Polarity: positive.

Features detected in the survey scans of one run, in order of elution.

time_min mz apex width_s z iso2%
17.23 484.484 2.3e1 5 - -
17.23 493.454 1.7e1 7 - -
17.23 483.463 1.6e1 6 - -
17.23 457.345 1.3e1 5 - -
17.23 565.545 4.9e1 24 - -
17.23 702.683 4.5e1 10 - -
17.23 563.531 4.5e1 12 - -
17.23 668.627 4.5e1 7 - -
17.23 529.435 2.1e1 2 - -
17.23 484.492 2.0e1 8 - -
17.23 424.361 1.6e1 7 - -
17.24 595.601 4.6e1 9 - -
17.24 487.365 3.6e1 5 - -
17.24 659.629 3.6e1 3 - -
17.24 520.484 3.4e1 24 - -
17.24 146.984 3.4e1 26 - -
17.24 699.215 3.1e1 4 1 -
17.24 712.232 1.5e1 4 - -
17.25 684.212 3.8e1 8 - -
17.25 399.315 3.7e1 9 - -
17.25 657.601 3.5e1 11 - -
17.25 273.172 3.4e1 6 - -
17.25 570.597 3.1e1 6 - -
17.25 686.203 2.7e1 5 - -
17.25 705.710 1.9e1 2 - -
17.25 719.689 1.9e1 4 - -
17.25 528.552 1.8e1 5 - -
17.25 584.616 1.7e1 5 - -
17.26 443.330 4.0e1 5 - -
17.26 684.643 3.6e1 9 - -
17.26 628.585 3.6e1 5 - -
17.26 217.107 3.3e1 9 - -
17.26 708.712 3.2e1 5 - -
17.26 675.639 3.0e1 6 - -
17.26 129.991 2.8e1 7 - -
17.26 494.462 2.3e1 7 - -
17.26 543.454 2.2e1 7 - -
17.26 259.160 1.3e1 6 - -
17.26 136.025 1.2e1 4 - -
17.27 549.514 4.2e1 16 - -
17.27 599.524 3.5e1 4 - -
17.27 698.216 2.9e1 5 - -
17.27 619.448 2.0e1 4 - -
17.27 577.402 1.5e1 3 - -
17.27 514.415 9.1e0 3 - -
17.28 563.521 4.3e1 5 - -
17.28 539.527 3.8e1 9 - -
17.28 694.714 2.9e1 6 - -
17.28 657.612 2.5e1 3 - -
17.28 667.688 2.3e1 4 - -
17.28 406.342 2.0e1 3 - -
17.28 516.443 1.4e1 6 - -
17.28 149.028 1.1e1 5 - -
17.28 709.509 4.9e1 7 - -
17.28 631.584 4.8e1 14 - -
17.28 638.654 4.6e1 4 - -
17.28 663.665 4.2e1 13 - -
17.28 700.676 3.3e1 8 - -
17.28 689.672 2.9e1 5 - -
17.28 726.673 2.6e1 6 - -
17.28 484.386 1.7e1 7 - -
17.29 642.590 4.4e1 14 - -
17.29 534.506 3.7e1 9 - -
17.29 555.568 2.9e1 8 - -
17.29 327.253 1.2e1 4 - -
17.30 553.545 4.4e1 23 - -
17.30 575.409 2.5e1 6 - -
17.30 265.970 2.2e1 3 - -
17.30 541.547 2.1e1 8 - -
17.30 519.470 2.1e1 4 - -
17.30 527.532 1.7e1 8 - -
17.30 341.275 1.5e1 6 - -
17.30 504.463 1.4e1 4 - -
17.30 111.021 1.4e1 14 - -
17.31 589.547 4.7e1 12 - -
17.31 637.636 4.6e1 18 - -
17.31 573.503 3.6e1 9 - -
17.31 535.498 3.2e1 12 - -
17.31 625.644 3.0e1 6 - -
17.31 459.346 1.8e1 5 - -
17.31 517.441 1.4e1 4 - -
17.32 524.518 4.8e1 21 - -
17.32 704.688 4.6e1 9 - -
17.32 526.536 4.2e1 14 - -
17.32 629.576 3.9e1 6 - -
17.32 501.396 2.4e1 5 - -
17.32 725.635 2.1e1 4 - -
17.32 335.280 1.8e1 11 - -
17.32 470.470 1.3e1 4 - -
17.33 691.519 4.3e1 3 - -
17.33 670.626 4.1e1 8 - -
17.33 339.353 2.8e1 7 - -
17.33 505.434 2.1e1 3 - -
17.33 438.382 1.6e1 5 - -
17.34 401.289 3.9e1 3 - -
17.34 537.516 3.6e1 9 - -
17.34 641.586 3.5e1 7 - -
17.34 399.312 3.0e1 4 - -
17.34 698.655 2.8e1 4 - -
17.34 617.575 4.3e1 4 - -
17.34 657.598 4.3e1 7 - -
17.34 512.407 1.8e1 3 - -
17.34 543.462 1.8e1 3 - -
17.35 633.609 4.9e1 2 - -
17.35 688.675 4.5e1 4 - -
17.35 313.238 3.1e1 9 - -
17.35 494.465 3.0e1 3 - -
17.35 639.649 2.9e1 4 - -
17.35 273.167 2.5e1 4 - -
17.35 729.675 2.3e1 2 - -
17.35 473.358 2.1e1 3 - -
17.35 226.952 1.6e1 3 - -
17.35 105.958 1.2e1 11 - -
17.35 407.333 1.1e1 3 - -
17.35 499.510 1.0e1 5 - -
17.36 658.622 4.4e1 3 - -
17.36 600.550 3.5e1 3 - -
17.36 611.524 2.5e1 10 - -
17.36 371.285 2.4e1 5 - -
17.36 484.485 2.0e1 7 - -
17.36 102.096 1.5e1 4 - -
17.36 402.293 1.2e1 6 - -
17.37 628.570 4.8e1 7 - -
17.37 656.612 4.4e1 10 - -
17.37 643.588 4.2e1 11 - -
17.37 510.501 3.4e1 9 - -
17.37 717.691 3.2e1 3 - -
17.37 627.554 2.9e1 5 - -
17.37 730.699 2.8e1 3 - -
17.37 693.477 1.2e1 4 - -
17.38 682.635 4.1e1 4 - -
17.38 642.598 4.1e1 7 - -
17.38 415.300 2.5e1 7 - -
17.38 102.093 2.0e1 20 - -
17.38 757.643 1.2e1 4 - -
17.39 401.296 3.5e1 9 - -
17.39 129.994 2.3e1 5 - -
17.39 265.966 1.8e1 6 - -
17.39 366.322 1.7e1 6 - -
17.39 124.091 1.7e1 14 - -
17.39 674.660 4.8e1 3 - -
17.39 656.596 4.7e1 4 - -
17.39 661.635 3.9e1 5 - -
17.39 522.496 3.4e1 5 - -
17.39 547.493 3.4e1 7 - -
17.39 625.526 2.9e1 8 - -
17.39 339.346 2.8e1 13 - -
17.39 429.319 2.8e1 6 - -
17.39 701.672 2.6e1 3 - -
17.39 519.453 2.3e1 4 - -
17.39 529.439 2.2e1 5 - -
17.40 609.613 4.6e1 5 - -
17.40 726.664 2.7e1 4 - -
17.40 585.508 2.6e1 6 - -
17.41 508.482 3.5e1 5 - -
17.41 533.486 3.1e1 5 - -
17.41 327.248 2.3e1 4 - -
17.41 226.955 2.3e1 9 - -
17.41 760.706 2.1e1 5 - -
17.41 511.500 2.0e1 4 - -
17.41 358.262 1.2e1 5 - -
17.41 336.314 1.1e1 3 - -
17.42 690.671 4.7e1 6 - -
17.42 652.677 4.5e1 5 - -
17.42 598.626 3.5e1 5 - -
17.42 611.629 3.3e1 4 - -
17.42 686.443 2.4e1 6 - -
17.43 633.601 4.8e1 6 - -
17.43 570.485 3.3e1 7 - -
17.43 572.502 3.2e1 8 - -
17.43 625.647 3.1e1 3 - -
17.43 695.503 2.7e1 2 - -
17.43 441.311 1.8e1 6 - -
17.44 669.610 3.4e1 4 - -
17.44 545.478 3.3e1 11 - -
17.44 599.522 3.1e1 6 - -
17.44 795.546 3.0e1 4 - -
17.44 583.606 2.9e1 7 - -
17.44 489.359 2.3e1 4 - -
17.44 705.504 2.1e1 4 - -
17.44 484.495 1.8e1 13 - -
17.45 586.525 4.6e1 6 - -
17.45 692.699 4.1e1 4 - -
17.45 661.645 3.8e1 4 - -
17.45 724.679 2.5e1 4 - -
17.45 445.323 2.4e1 6 - -
17.45 743.610 1.8e1 4 - -
17.45 686.650 4.8e1 7 - -
17.45 551.539 4.2e1 5 - -
17.45 523.503 3.4e1 5 - -
17.45 748.443 3.3e1 4 - -
17.45 525.513 3.0e1 15 - -
17.45 738.677 2.0e1 6 - -
17.45 514.530 1.8e1 9 - -
17.45 495.486 1.5e1 3 - -
17.46 692.423 3.7e1 4 - -
17.46 587.526 3.5e1 8 - -
17.46 539.525 3.4e1 9 - -
17.46 656.614 3.3e1 5 - -
17.46 905.521 2.2e1 3 - -
17.46 491.435 1.7e1 6 - -
17.46 136.025 1.3e1 16 - -
17.47 615.550 4.6e1 6 - -
17.47 694.503 3.1e1 15 - -
17.47 763.528 2.8e1 5 - -
17.47 517.441 2.2e1 4 - -
17.48 764.542 4.5e1 5 - -
17.48 553.548 4.4e1 11 - -
17.48 665.658 4.2e1 6 - -
17.48 663.471 3.8e1 11 - -
17.48 556.574 3.2e1 8 - -
17.48 714.683 3.1e1 6 - -
17.48 734.473 1.2e1 4 - -
17.49 579.559 4.9e1 5 - -
17.49 659.622 4.4e1 16 - -
17.49 512.520 4.0e1 8 - -
17.49 549.509 3.3e1 5 - -
17.49 484.386 2.1e1 8 - -
17.49 542.548 2.0e1 4 - -
17.49 410.349 2.0e1 10 - -
17.49 485.381 1.5e1 5 - -
17.50 642.588 4.5e1 10 - -
17.50 643.569 4.3e1 4 - -
17.50 655.595 3.9e1 5 - -
17.50 217.110 3.8e1 11 - -
17.50 585.508 2.4e1 4 - -
17.50 505.448 2.2e1 4 - -
17.50 473.356 2.2e1 3 - -
17.50 158.971 1.5e1 5 - -
17.50 147.936 1.4e1 9 - -
17.50 560.519 4.1e1 8 - -
17.50 704.697 4.0e1 3 - -
17.50 663.652 3.7e1 4 - -
17.50 510.508 3.4e1 8 - -
17.50 391.285 2.1e1 5 - -
17.50 452.415 1.9e1 5 - -
17.50 514.536 1.7e1 2 - -
17.51 623.619 4.7e1 4 - -
17.51 563.529 4.6e1 16 - -
17.51 601.533 4.4e1 13 - -
17.51 710.659 2.7e1 5 - -
17.51 441.306 1.6e1 4 - -
17.52 589.547 4.8e1 8 - -
17.52 672.641 4.7e1 8 1 -
17.52 560.512 4.6e1 14 - -
17.52 675.661 3.3e1 6 - -
17.52 599.521 3.0e1 3 - -
17.52 729.695 2.2e1 4 - -
17.52 543.454 1.7e1 3 - -
17.52 304.979 1.6e1 5 - -
17.53 357.264 4.8e1 20 - -
17.53 617.579 4.8e1 10 - -
17.53 702.663 4.4e1 5 - -
17.53 445.316 3.7e1 15 - -
17.53 573.499 3.7e1 4 - -
17.53 385.297 3.6e1 9 - -
17.53 443.331 3.3e1 11 - -
17.53 546.496 2.9e1 2 - -
17.53 584.614 2.6e1 5 - -
17.53 341.270 2.1e1 9 - -
17.53 438.386 1.7e1 5 - -
17.54 703.696 2.5e1 3 - -
17.54 711.652 2.3e1 7 - -
17.54 511.497 1.9e1 5 - -
17.54 527.544 1.6e1 6 - -
17.55 551.528 4.6e1 3 - -
17.55 649.639 4.3e1 3 - -
17.55 146.987 3.7e1 10 - -
17.55 572.505 3.5e1 9 - -
17.55 415.304 2.9e1 8 - -
17.55 507.461 2.6e1 5 - -
17.55 747.579 2.6e1 7 - -
17.55 273.172 2.5e1 8 - -
17.55 519.463 2.4e1 4 - -
17.55 544.480 2.0e1 6 - -
17.55 322.301 1.2e1 4 - -
17.56 728.660 3.4e1 5 - -
17.56 313.239 3.3e1 18 - -
17.56 611.641 2.7e1 5 - -
17.56 413.277 2.7e1 3 - -
17.56 763.534 2.4e1 6 - -
17.56 528.550 2.3e1 17 - -
17.56 500.521 1.5e1 8 - -
17.56 149.937 1.4e1 7 - -
17.56 514.425 1.0e1 5 - -
17.56 670.608 4.0e1 6 - -
17.56 102.130 3.9e1 8 - -
17.56 524.508 3.7e1 3 - -
17.56 537.521 3.5e1 10 - -
17.56 532.473 2.5e1 7 - -
17.56 112.090 2.4e1 20 - -
17.56 421.355 1.3e1 5 - -
17.57 614.556 4.6e1 5 - -
17.57 657.600 3.1e1 6 - -
17.57 506.470 2.4e1 10 - -
17.57 100.117 2.2e1 2 - -
17.57 748.750 1.8e1 4 - -
17.57 261.136 1.6e1 11 - -
17.57 124.089 1.6e1 10 - -
17.57 557.589 8.9e0 3 - -
17.58 654.610 3.8e1 3 - -
17.58 583.611 2.8e1 5 - -
17.58 703.572 2.5e1 4 - -
17.58 765.537 2.2e1 3 - -
17.59 445.324 4.3e1 5 - -
17.59 686.460 1.7e1 3 - -
17.59 541.446 1.6e1 7 - -
17.59 147.983 1.5e1 6 - -
17.59 492.450 1.4e1 2 - -
17.60 644.602 5.0e1 5 - -
17.60 563.538 3.9e1 5 - -
17.60 764.550 3.7e1 6 - -
17.60 145.988 3.4e1 6 - -
17.60 217.111 2.9e1 5 - -
17.60 736.678 1.6e1 4 - -
17.61 649.630 3.8e1 5 - -
17.61 487.367 3.3e1 3 - -
17.61 469.926 2.3e1 6 - -
17.61 581.582 4.7e1 6 - -
17.61 593.584 4.5e1 3 - -
17.61 401.291 4.1e1 5 - -
17.61 730.700 3.6e1 9 - -
17.61 498.904 1.7e1 4 - -
17.61 481.444 1.4e1 5 - -
17.61 737.762 1.4e1 5 - -
17.61 514.537 1.0e1 3 - -
17.62 744.692 3.9e1 4 - -
17.62 508.495 1.9e1 2 - -
17.62 273.176 1.9e1 3 - -
17.62 366.321 1.7e1 3 - -
17.62 327.256 1.2e1 7 - -
17.63 357.265 4.0e1 6 - -
17.63 362.936 3.1e1 6 - -
17.63 478.436 1.6e1 10 - -
17.63 355.281 1.0e1 3 - -
17.64 651.651 4.0e1 3 - -
17.64 430.919 3.5e1 4 - -
17.64 512.523 2.6e1 4 - -
17.64 719.538 2.2e1 5 - -
17.64 145.984 2.2e1 4 - -
17.65 158.968 4.9e1 6 - -
17.65 585.506 4.2e1 10 - -
17.65 129.992 3.7e1 16 - -
17.65 760.763 2.1e1 5 - -
17.65 519.462 2.0e1 6 - -
17.65 452.424 1.1e1 3 - -
17.66 599.534 4.1e1 5 - -
17.66 680.694 3.7e1 5 - -
17.66 339.347 2.0e1 4 - -
17.66 499.389 1.8e1 4 - -
17.66 401.938 1.7e1 8 - -
17.66 533.376 1.7e1 5 - -
17.66 686.428 1.4e1 6 - -
17.66 457.329 1.2e1 5 - -
17.66 475.394 1.1e1 4 - -
17.67 546.500 4.0e1 10 - -
17.67 520.482 3.7e1 8 - -
17.67 684.633 3.6e1 5 - -
17.67 573.512 3.4e1 17 - -
17.67 496.489 3.2e1 10 - -
17.67 533.480 3.2e1 10 - -
17.67 545.473 2.7e1 5 - -
17.67 726.689 2.5e1 7 - -
17.67 717.581 2.3e1 5 - -
17.67 601.546 5.0e1 12 - -
17.67 641.569 4.6e1 7 - -
17.67 597.617 3.8e1 8 - -
17.67 547.495 3.1e1 13 - -
17.67 583.598 3.0e1 11 - -
17.67 598.637 2.8e1 3 - -
17.67 542.567 2.5e1 12 - -
17.67 584.501 2.4e1 4 - -
17.67 304.982 1.5e1 7 - -
17.68 645.602 4.9e1 15 - -
17.68 563.526 4.9e1 10 - -
17.68 574.531 4.5e1 10 - -
17.68 536.522 4.1e1 3 - -
17.68 553.549 4.1e1 5 - -
17.68 672.640 3.9e1 5 - -
17.68 708.511 3.2e1 11 - -
17.68 570.587 3.2e1 4 - -
17.68 657.606 3.1e1 4 - -
17.68 625.543 2.9e1 5 - -
17.68 689.543 2.3e1 11 - -
17.69 589.548 4.5e1 4 - -
17.69 523.493 3.2e1 12 - -
17.69 625.648 2.5e1 4 - -
17.69 507.474 2.4e1 5 - -
17.69 529.447 1.9e1 3 - -
17.69 498.401 1.4e1 5 - -
17.69 102.130 1.1e1 4 - -
17.70 642.583 4.6e1 5 - -
17.70 661.637 4.4e1 9 - -
17.70 581.575 4.2e1 3 - -
17.70 599.527 3.5e1 4 - -
17.70 512.509 3.1e1 6 - -
17.70 584.610 3.0e1 6 - -
17.70 748.757 2.4e1 4 - -
17.70 197.981 1.4e1 7 - -
17.71 539.533 4.2e1 6 - -
